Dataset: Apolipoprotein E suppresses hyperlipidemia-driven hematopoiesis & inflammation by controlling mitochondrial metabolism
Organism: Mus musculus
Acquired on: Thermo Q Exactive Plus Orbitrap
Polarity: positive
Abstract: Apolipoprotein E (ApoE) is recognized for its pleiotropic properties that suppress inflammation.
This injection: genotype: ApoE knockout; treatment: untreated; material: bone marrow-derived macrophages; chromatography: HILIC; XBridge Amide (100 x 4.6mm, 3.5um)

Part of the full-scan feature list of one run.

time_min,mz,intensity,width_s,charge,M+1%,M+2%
3.29,259.227,2.4e5,7,-,-,-
3.29,251.068,2.4e5,7,-,-,-
3.29,703.504,2.0e5,7,-,-,-
3.29,315.192,1.9e5,14,-,-,-
3.29,185.117,1.8e5,10,-,-,-
3.31,273.110,8.2e5,8,-,-,-
3.31,287.222,8.1e5,15,-,-,-
3.31,296.207,7.2e5,10,-,-,-
3.31,216.123,6.4e5,8,-,-,-
3.31,320.207,5.3e5,10,-,-,-
3.31,260.186,5.0e5,12,-,-,-
3.31,257.136,4.7e5,8,-,-,-
3.31,345.167,4.7e5,8,-,-,-
3.31,197.154,3.9e5,13,-,-,-
3.31,239.164,3.7e5,22,-,-,-
3.31,207.174,3.5e5,8,-,-,-
3.31,332.206,3.4e5,15,-,-,-
3.31,251.164,3.0e5,15,-,-,-
3.31,349.105,2.8e5,10,-,-,-
3.31,325.177,2.8e5,13,-,-,-
3.31,333.131,2.8e5,8,-,-,-
3.31,447.293,2.5e5,7,-,-,-
3.31,301.162,2.3e5,10,-,-,-
3.31,139.112,2.3e5,17,-,-,-
3.31,215.164,2.2e5,8,-,-,-
3.31,334.222,2.2e5,12,-,-,-
3.31,276.217,2.2e5,10,-,-,-
3.31,306.227,2.2e5,13,-,-,-
3.31,463.267,2.2e5,7,-,-,-
3.31,256.191,2.1e5,10,-,-,-
3.31,183.138,2.0e5,15,-,-,-
3.31,295.130,2.0e5,8,-,-,-
3.31,281.115,1.9e5,8,-,-,-
3.31,123.117,1.8e5,15,-,-,-
3.31,289.201,1.7e5,12,-,-,-
3.31,341.229,1.5e5,8,-,-,-
3.31,303.217,1.3e5,22,-,-,-
3.34,329.194,1.0e6,10,-,-,-
3.34,265.201,9.5e5,17,-,-,-
3.34,263.222,8.0e5,10,-,-,-
